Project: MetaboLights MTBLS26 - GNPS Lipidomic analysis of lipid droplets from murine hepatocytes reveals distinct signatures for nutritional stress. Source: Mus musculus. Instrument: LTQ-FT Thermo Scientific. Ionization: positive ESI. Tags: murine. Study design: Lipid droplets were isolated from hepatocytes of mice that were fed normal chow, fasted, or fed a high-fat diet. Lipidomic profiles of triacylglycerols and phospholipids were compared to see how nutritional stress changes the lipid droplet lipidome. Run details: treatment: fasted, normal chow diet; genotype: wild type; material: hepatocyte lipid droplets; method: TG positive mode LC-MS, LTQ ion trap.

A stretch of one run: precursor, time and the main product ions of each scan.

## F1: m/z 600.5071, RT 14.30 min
319.200 / 999
263.164 / 700
337.223 / 385
543.401 / 286
245.165 / 284
525.432 / 266
175.043 / 220
320.225 / 209
163.021 / 206
317.221 / 175

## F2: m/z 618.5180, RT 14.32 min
599.486 / 999
600.456 / 610
525.445 / 166
543.446 / 109
526.471 / 101
519.373 / 93
505.374 / 76
533.399 / 72
544.464 / 56
287.154 / 51

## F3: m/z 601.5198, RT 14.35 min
319.202 / 999
263.167 / 553
265.150 / 530
339.259 / 456
527.461 / 436
545.460 / 390
320.227 / 378
245.148 / 347
337.207 / 278
163.035 / 223

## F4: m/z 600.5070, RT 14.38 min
319.193 / 999
263.157 / 570
337.250 / 353
245.129 / 312
543.419 / 267
525.464 / 250
317.194 / 219
175.055 / 208
339.258 / 185
320.217 / 184

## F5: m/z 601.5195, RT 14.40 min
319.195 / 999
263.147 / 728
265.194 / 529
527.442 / 440
339.247 / 422
545.448 / 373
245.157 / 371
320.232 / 297
337.209 / 285
163.062 / 239

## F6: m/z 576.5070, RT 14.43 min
319.170 / 999
320.198 / 728
313.242 / 576
263.128 / 567
264.155 / 410
314.255 / 334
245.150 / 332
149.018 / 253
239.094 / 252
502.436 / 234

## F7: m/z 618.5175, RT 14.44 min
599.486 / 999
600.442 / 579
525.425 / 161
543.455 / 103
526.455 / 90
519.396 / 85
505.362 / 72
544.424 / 65
287.186 / 64
533.432 / 57

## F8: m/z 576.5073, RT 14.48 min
319.211 / 999
320.208 / 718
313.224 / 608
263.152 / 593
264.137 / 485
314.236 / 428
502.405 / 351
245.152 / 325
246.229 / 264
149.028 / 232

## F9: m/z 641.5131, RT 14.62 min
311.164 / 999
313.222 / 913
623.425 / 518
293.160 / 503
359.212 / 395
385.234 / 250
361.168 / 148
283.219 / 145
303.155 / 125
339.216 / 104

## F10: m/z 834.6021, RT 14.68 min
747.538 / 999
550.375 / 360
629.111 / 285
815.901 / 229
774.452 / 185
651.644 / 171
775.174 / 140
711.045 / 101
524.689 / 80
350.224 / 80

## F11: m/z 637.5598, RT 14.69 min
602.384 / 999
325.237 / 480
619.544 / 478
620.509 / 294
618.774 / 268
301.242 / 232
283.268 / 204
309.271 / 163
337.293 / 129
424.414 / 120

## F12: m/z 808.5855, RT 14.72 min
184.051 / 999
628.594 / 117
749.469 / 108
646.567 / 52
653.444 / 49
791.530 / 36
522.337 / 31
765.164 / 30
625.927 / 29
790.101 / 28

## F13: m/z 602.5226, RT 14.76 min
319.232 / 999
265.141 / 747
263.148 / 646
339.234 / 483
527.424 / 372
545.486 / 348
245.150 / 300
320.250 / 265
528.470 / 253
149.039 / 243

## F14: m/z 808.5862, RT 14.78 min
184.004 / 999
628.510 / 348
646.524 / 152
749.116 / 121
616.620 / 74
653.718 / 67
283.206 / 47
504.311 / 44
625.806 / 41
552.373 / 38

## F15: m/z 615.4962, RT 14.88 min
359.203 / 999
303.139 / 235
337.350 / 176
313.353 / 164
335.268 / 141
597.393 / 79
361.380 / 57
333.350 / 36
339.333 / 27
598.286 / 24

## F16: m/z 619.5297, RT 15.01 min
601.420 / 999
527.434 / 417
545.425 / 270
600.501 / 140
287.157 / 73
288.135 / 65
313.213 / 59
583.550 / 58
509.416 / 56
314.198 / 46

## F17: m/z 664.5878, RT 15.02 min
608.241 / 999
552.205 / 213
607.294 / 122
647.356 / 85
646.462 / 66
551.303 / 60
601.565 / 47
629.605 / 30
407.356 / 22
283.231 / 20

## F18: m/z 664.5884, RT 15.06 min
608.236 / 999
552.207 / 219
607.305 / 140
646.454 / 87
647.337 / 67
551.339 / 56
629.592 / 35
601.539 / 34
227.228 / 25
628.636 / 21

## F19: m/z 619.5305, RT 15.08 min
601.445 / 999
527.422 / 357
545.449 / 237
600.498 / 99
509.406 / 60
583.432 / 50
287.147 / 44
313.256 / 43
288.181 / 41
339.333 / 36

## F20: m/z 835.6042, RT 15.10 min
776.520 / 999
550.365 / 608
525.442 / 504
748.744 / 474
775.470 / 377
524.467 / 215
737.352 / 208
826.019 / 201
551.325 / 190
569.341 / 187

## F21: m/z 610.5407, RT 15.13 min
313.217 / 999
575.425 / 795
337.184 / 551
593.229 / 353
339.319 / 77
263.223 / 69
354.981 / 58
311.321 / 57
331.122 / 40

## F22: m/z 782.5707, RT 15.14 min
723.345 / 999
602.552 / 619
184.119 / 526
627.341 / 472
620.421 / 188
722.370 / 97
599.460 / 90
264.275 / 81
739.381 / 70
398.468 / 58

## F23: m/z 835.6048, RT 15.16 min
550.398 / 999
524.297 / 803
775.320 / 376
776.739 / 364
748.344 / 334
551.438 / 326
568.287 / 224
775.972 / 216
507.449 / 195
650.764 / 193

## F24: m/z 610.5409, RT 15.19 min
313.197 / 999
575.419 / 851
337.214 / 541
593.449 / 185
592.905 / 153
263.111 / 69
311.226 / 65
339.241 / 63
331.079 / 41

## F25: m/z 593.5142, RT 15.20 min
575.447 / 999
313.314 / 386
501.502 / 380
337.194 / 341
263.186 / 90
519.443 / 70
483.443 / 54
339.421 / 51
311.308 / 41
577.341 / 36

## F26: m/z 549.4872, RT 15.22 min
264.215 / 999
237.121 / 671
265.209 / 592
313.234 / 397
531.410 / 306
530.369 / 241
239.056 / 201
219.113 / 189
135.100 / 172
137.039 / 130

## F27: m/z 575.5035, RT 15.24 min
319.206 / 999
313.206 / 969
263.131 / 685
245.149 / 367
501.370 / 302
163.046 / 229
239.042 / 222
149.036 / 179
161.010 / 168
175.032 / 163

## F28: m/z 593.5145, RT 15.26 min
575.539 / 999
501.463 / 388
313.304 / 361
337.197 / 354
519.415 / 93
245.235 / 65
263.280 / 61
483.413 / 57
574.868 / 56
339.361 / 53

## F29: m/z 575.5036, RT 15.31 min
319.205 / 999
313.204 / 843
263.146 / 643
245.184 / 336
163.060 / 212
501.399 / 185
239.053 / 182
175.057 / 158
149.056 / 156
265.173 / 149

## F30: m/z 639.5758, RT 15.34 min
311.274 / 999
283.236 / 940
383.225 / 684
327.209 / 377
359.342 / 230
312.208 / 134
313.295 / 131
284.269 / 98
303.291 / 97
337.311 / 78

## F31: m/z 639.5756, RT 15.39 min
311.277 / 999
283.180 / 825
383.185 / 397
327.115 / 264
312.350 / 210
359.324 / 178
313.292 / 92
303.207 / 75
620.544 / 74
356.404 / 63

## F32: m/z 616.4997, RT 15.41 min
359.186 / 999
303.145 / 310
360.226 / 268
337.203 / 211
313.200 / 155
335.249 / 119
304.183 / 57
361.234 / 41
314.210 / 36
336.207 / 32

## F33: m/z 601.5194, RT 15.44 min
319.216 / 999
339.234 / 787
265.161 / 731
263.156 / 671
527.462 / 522
545.399 / 372
245.141 / 341
337.239 / 299
163.040 / 220
509.422 / 214

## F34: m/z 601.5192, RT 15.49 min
319.245 / 999
339.219 / 888
265.150 / 885
263.134 / 779
527.439 / 528
545.444 / 396
245.143 / 374
337.244 / 330
247.151 / 259
149.007 / 237

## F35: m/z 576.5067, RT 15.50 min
319.209 / 999
263.135 / 598
313.233 / 490
320.184 / 456
245.168 / 268
314.251 / 259
264.138 / 250
163.041 / 215
239.091 / 196
502.397 / 177

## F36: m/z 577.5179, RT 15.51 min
265.209 / 999
320.197 / 637
313.239 / 465
239.044 / 421
319.178 / 411
264.185 / 373
247.191 / 326
263.149 / 281
314.240 / 270
321.212 / 249

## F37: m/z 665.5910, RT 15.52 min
609.240 / 999
383.209 / 400
409.310 / 225
553.132 / 225
608.242 / 199
327.224 / 157
602.403 / 157
648.593 / 155
353.246 / 152
647.838 / 148

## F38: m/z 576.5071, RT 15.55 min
319.214 / 999
263.156 / 628
313.213 / 558
320.218 / 547
245.113 / 321
264.158 / 317
314.219 / 275
239.110 / 244
163.022 / 193
175.065 / 183

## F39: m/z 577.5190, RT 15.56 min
265.163 / 999
313.231 / 462
320.182 / 402
239.052 / 334
247.173 / 304
264.183 / 235
319.186 / 226
321.228 / 215
263.108 / 213
314.217 / 212

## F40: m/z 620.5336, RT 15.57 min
601.492 / 999
602.453 / 651
527.458 / 383
545.424 / 242
528.469 / 218
546.362 / 167
509.463 / 44
339.227 / 42
583.456 / 42
337.219 / 42

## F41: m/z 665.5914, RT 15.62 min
609.278 / 999
553.259 / 276
608.271 / 189
648.403 / 183
409.320 / 111
647.716 / 108
602.518 / 104
327.145 / 93
353.268 / 87
309.265 / 82

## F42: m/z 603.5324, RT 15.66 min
265.178 / 999
339.250 / 469
320.198 / 456
319.186 / 435
247.196 / 370
263.153 / 364
264.193 / 340
340.237 / 302
266.196 / 300
528.439 / 295

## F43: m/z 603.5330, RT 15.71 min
265.167 / 999
320.193 / 400
339.250 / 367
319.193 / 367
264.205 / 312
528.423 / 301
247.187 / 296
263.205 / 273
340.250 / 252
266.174 / 239

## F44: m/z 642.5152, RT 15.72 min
359.184 / 999
303.146 / 294
361.168 / 264
339.214 / 219
360.194 / 209
337.221 / 145
362.221 / 83
355.392 / 67
623.541 / 63
305.157 / 62

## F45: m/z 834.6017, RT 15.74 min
774.350 / 999
550.267 / 473
775.401 / 385
747.406 / 219
524.442 / 183
506.305 / 169
650.545 / 146
693.255 / 96
773.410 / 83
651.352 / 77

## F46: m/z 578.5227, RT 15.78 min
265.194 / 999
266.181 / 409
239.057 / 291
247.162 / 253
313.227 / 231
248.296 / 159
321.243 / 117
135.137 / 117
149.126 / 114
314.375 / 113

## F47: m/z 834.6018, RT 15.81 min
774.388 / 999
775.525 / 342
550.402 / 222
747.476 / 217
650.429 / 195
524.418 / 136
649.400 / 93
693.380 / 69
773.569 / 55
568.192 / 54

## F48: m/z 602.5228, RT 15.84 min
319.186 / 999
265.216 / 742
263.148 / 626
339.218 / 579
527.478 / 479
545.429 / 349
245.179 / 346
264.218 / 272
247.175 / 240
337.228 / 229

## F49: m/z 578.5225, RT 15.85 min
265.152 / 999
266.178 / 454
239.091 / 290
247.159 / 274
313.222 / 223
321.236 / 161
149.026 / 131
248.131 / 125
314.318 / 123
504.551 / 117

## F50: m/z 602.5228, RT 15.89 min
319.187 / 999
265.208 / 719
263.161 / 587
339.224 / 545
527.417 / 459
264.259 / 378
545.506 / 374
245.158 / 297
320.218 / 255
528.454 / 255

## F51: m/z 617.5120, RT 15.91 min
361.199 / 999
599.408 / 793
339.213 / 444
313.191 / 345
335.198 / 329
264.224 / 154
598.442 / 126
305.141 / 117
359.306 / 111
250.183 / 111

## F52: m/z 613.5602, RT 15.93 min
595.626 / 999
578.597 / 736
596.495 / 698
314.229 / 596
340.328 / 534
313.238 / 533
327.403 / 397
356.192 / 309
594.811 / 284
358.115 / 274

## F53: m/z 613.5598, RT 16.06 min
596.403 / 999
578.485 / 924
314.364 / 760
313.267 / 676
595.641 / 664
340.255 / 603
264.262 / 538
339.341 / 440
265.320 / 322
358.034 / 250

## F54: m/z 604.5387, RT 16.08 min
265.175 / 999
247.173 / 302
339.223 / 273
266.187 / 251
321.229 / 174
529.465 / 141
149.007 / 111
264.266 / 102
319.226 / 101
340.202 / 77

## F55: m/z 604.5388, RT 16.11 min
265.195 / 999
247.196 / 284
339.239 / 271
266.197 / 185
321.220 / 158
529.453 / 151
149.005 / 128
319.231 / 98
264.213 / 91
340.220 / 73

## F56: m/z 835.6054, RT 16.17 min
775.361 / 999
776.490 / 657
748.503 / 588
524.385 / 221
506.397 / 162
747.297 / 128
774.525 / 118
551.495 / 114
773.945 / 114
651.560 / 93

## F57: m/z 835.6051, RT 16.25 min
775.335 / 999
776.402 / 934
748.508 / 685
550.413 / 214
652.484 / 164
506.408 / 132
774.469 / 126
747.361 / 123
649.439 / 114
651.437 / 105

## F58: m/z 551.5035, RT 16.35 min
239.039 / 999
137.010 / 170
221.233 / 125
165.134 / 93
151.102 / 90
297.340 / 40
495.286 / 37
295.318 / 35
138.997 / 34
257.254 / 30

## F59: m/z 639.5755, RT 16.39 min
604.615 / 999
339.204 / 934
622.521 / 846
340.349 / 586
621.577 / 490
311.362 / 391
283.253 / 299
342.352 / 262
341.237 / 250
603.508 / 235

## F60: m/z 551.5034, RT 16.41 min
239.024 / 999
137.035 / 162
221.127 / 141
165.045 / 92
151.032 / 90
295.280 / 48
297.365 / 46
495.404 / 35
138.996 / 31
257.284 / 25

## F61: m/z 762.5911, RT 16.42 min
183.964 / 999
184.994 / 271
186.002 / 111
283.108 / 20

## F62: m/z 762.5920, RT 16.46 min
183.980 / 999
184.967 / 290
185.989 / 127

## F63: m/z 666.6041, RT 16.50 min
648.553 / 999
630.563 / 433
631.493 / 308
603.499 / 246
649.607 / 230
311.268 / 177
647.647 / 140
367.250 / 117
610.348 / 103
339.317 / 95

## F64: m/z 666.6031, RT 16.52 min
648.516 / 999
630.489 / 532
631.546 / 362
649.544 / 282
603.505 / 261
311.277 / 230
339.239 / 133
393.399 / 108
369.306 / 100
367.286 / 95

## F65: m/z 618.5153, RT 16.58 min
361.176 / 999
339.315 / 388
335.171 / 265
362.195 / 235
600.494 / 172
313.251 / 171
305.255 / 170
264.291 / 134
599.465 / 93
314.228 / 80

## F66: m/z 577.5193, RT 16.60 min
265.167 / 999
313.190 / 329
247.169 / 281
239.070 / 264
321.195 / 150
135.017 / 126
149.030 / 112
503.414 / 104
150.994 / 87
165.035 / 64

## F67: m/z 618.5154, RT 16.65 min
361.198 / 999
339.211 / 340
264.187 / 242
335.196 / 239
362.213 / 220
313.179 / 212
600.589 / 167
305.189 / 120
599.506 / 97
279.237 / 64

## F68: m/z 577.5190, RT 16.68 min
265.192 / 999
239.020 / 367
313.198 / 341
247.174 / 270
503.432 / 135
321.188 / 134
149.024 / 129
135.010 / 98
151.021 / 81
163.079 / 79

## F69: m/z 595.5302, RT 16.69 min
577.437 / 999
313.219 / 823
339.244 / 744
265.155 / 155
257.279 / 151
239.235 / 92
283.110 / 66
576.927 / 49
309.246 / 36
247.287 / 34

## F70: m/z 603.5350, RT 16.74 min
265.176 / 999
339.228 / 410
247.182 / 341
529.422 / 204
321.215 / 162
148.980 / 105
319.193 / 104
341.207 / 102
264.219 / 99
263.179 / 80

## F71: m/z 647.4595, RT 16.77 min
441.190 / 999
591.334 / 487
385.139 / 236
347.123 / 149
628.489 / 122
629.511 / 105
329.152 / 68
291.058 / 49
535.331 / 47
479.198 / 33

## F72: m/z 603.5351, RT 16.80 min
265.192 / 999
339.269 / 366
247.152 / 291
529.414 / 202
321.204 / 161
319.217 / 139
341.223 / 120
149.021 / 119
264.238 / 98
163.017 / 73

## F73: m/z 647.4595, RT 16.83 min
441.210 / 999
591.344 / 533
385.145 / 227
347.122 / 155
628.478 / 99
629.439 / 87
329.145 / 75
291.053 / 61
535.258 / 53
479.204 / 36

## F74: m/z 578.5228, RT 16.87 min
265.199 / 999
266.194 / 350
239.079 / 297
247.176 / 277
313.236 / 212
321.224 / 123
149.030 / 119
248.230 / 116
135.020 / 113
314.320 / 104

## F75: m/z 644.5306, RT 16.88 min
361.165 / 999
339.283 / 451
359.247 / 439
362.206 / 205
305.144 / 194
341.343 / 97
303.213 / 82
360.196 / 75
340.212 / 53
625.641 / 48

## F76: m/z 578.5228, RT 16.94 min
265.176 / 999
266.185 / 726
247.159 / 338
239.072 / 327
313.223 / 269
248.175 / 215
314.222 / 210
240.206 / 206
135.057 / 177
321.334 / 128

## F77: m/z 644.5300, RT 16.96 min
361.163 / 999
339.241 / 417
359.216 / 381
305.214 / 188
362.207 / 157
303.157 / 122
360.213 / 98
337.319 / 97
340.378 / 93
341.375 / 90

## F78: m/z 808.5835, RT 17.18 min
749.380 / 999
625.501 / 124
628.608 / 68

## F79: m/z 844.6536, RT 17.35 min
798.622 / 999
478.328 / 556
588.300 / 460
504.248 / 208
784.583 / 196
562.332 / 171
785.103 / 118
506.454 / 80
643.674 / 65
622.229 / 46

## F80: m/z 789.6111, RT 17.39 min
183.980 / 999
185.075 / 288
185.987 / 232
509.454 / 70
645.558 / 68
731.229 / 63
511.442 / 39
619.538 / 37
187.077 / 32
604.457 / 28

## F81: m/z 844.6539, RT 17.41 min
798.557 / 999
478.255 / 608
588.362 / 347
504.399 / 301
784.666 / 199
562.449 / 170
283.216 / 46
517.140 / 34
785.545 / 20

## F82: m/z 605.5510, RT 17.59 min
264.223 / 999
265.216 / 450
586.432 / 323
587.417 / 162
293.188 / 101
341.370 / 83
247.179 / 77
340.339 / 74
282.308 / 60
574.507 / 60

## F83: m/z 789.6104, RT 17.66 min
183.987 / 999
184.979 / 353
186.100 / 230
645.552 / 212
509.359 / 161
485.413 / 138
533.394 / 122
619.400 / 90
461.430 / 75
351.243 / 72

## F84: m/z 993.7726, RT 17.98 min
674.424 / 999
976.633 / 401
648.385 / 336
390.258 / 210
364.327 / 113
285.213 / 48
267.283 / 46
293.239 / 43
311.276 / 35
283.250 / 27

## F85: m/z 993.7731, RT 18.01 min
674.434 / 999
976.587 / 391
648.390 / 369
390.275 / 190
364.321 / 86
267.195 / 58
311.272 / 43
293.247 / 39
285.248 / 36
975.716 / 30

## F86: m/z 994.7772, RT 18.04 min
675.453 / 999
674.487 / 757
977.609 / 630
649.474 / 343
648.428 / 225
390.394 / 189
364.371 / 142
391.354 / 125
365.367 / 94
267.240 / 89

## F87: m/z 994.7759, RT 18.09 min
675.465 / 999
674.459 / 691
977.650 / 446
648.461 / 269
649.399 / 237
390.378 / 207
391.228 / 149
364.278 / 126
293.229 / 87
976.592 / 86

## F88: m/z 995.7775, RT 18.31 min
676.401 / 999
675.400 / 913
978.615 / 659
649.429 / 241
391.286 / 224
674.414 / 219
650.466 / 198
365.395 / 101
364.355 / 96
392.379 / 96

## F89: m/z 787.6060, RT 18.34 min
183.946 / 999
185.065 / 129
770.483 / 103
769.501 / 63
599.423 / 32

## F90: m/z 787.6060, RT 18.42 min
183.999 / 999
770.486 / 152
185.071 / 128
769.527 / 41
600.273 / 29
489.414 / 24

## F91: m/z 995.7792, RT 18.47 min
676.420 / 999
675.499 / 919
978.577 / 703
649.452 / 356
674.457 / 348
650.541 / 314
391.343 / 136
648.466 / 125
390.299 / 121
365.327 / 112

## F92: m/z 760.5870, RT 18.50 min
743.506 / 999
183.991 / 795
599.396 / 491
463.327 / 372
725.514 / 119
465.473 / 106
573.435 / 104
489.388 / 42
439.322 / 37
461.306 / 34

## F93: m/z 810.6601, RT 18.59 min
751.502 / 999
465.499 / 354
630.408 / 347
515.737 / 143
184.197 / 111
627.949 / 102
623.536 / 93
631.232 / 85
596.680 / 64
570.318 / 58

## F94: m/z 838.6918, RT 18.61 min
821.671 / 999
597.458 / 802
541.360 / 223
569.493 / 200
595.484 / 192
545.477 / 142
582.573 / 137
599.854 / 136
573.677 / 110
337.331 / 95

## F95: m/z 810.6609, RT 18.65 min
751.525 / 999
630.623 / 535
465.490 / 353
750.739 / 327
793.680 / 293
554.446 / 139
409.867 / 124
311.315 / 123
184.233 / 99
489.488 / 90

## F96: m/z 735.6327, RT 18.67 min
574.535 / 999
184.061 / 850
718.541 / 723
464.356 / 562
438.496 / 275
573.466 / 154
437.268 / 110
461.383 / 104
462.481 / 96
463.492 / 88

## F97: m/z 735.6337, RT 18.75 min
574.509 / 999
718.592 / 755
184.095 / 553
464.441 / 490
463.433 / 293
573.478 / 222
438.380 / 212
437.450 / 212
440.384 / 157
492.511 / 90

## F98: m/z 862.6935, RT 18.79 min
845.524 / 999
569.317 / 442
595.493 / 410
597.457 / 308
517.529 / 240
337.368 / 221
541.515 / 156
567.569 / 149
803.463 / 122
283.190 / 107

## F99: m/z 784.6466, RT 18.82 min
439.362 / 999
725.363 / 413
767.725 / 334
511.515 / 147
497.349 / 129
623.662 / 128
567.466 / 120
364.728 / 117
501.587 / 91
311.225 / 63

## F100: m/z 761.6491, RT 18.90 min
744.509 / 999
184.058 / 576
600.513 / 319
463.439 / 150
464.358 / 138
599.434 / 83
573.431 / 69
185.017 / 64
574.302 / 48
520.491 / 47
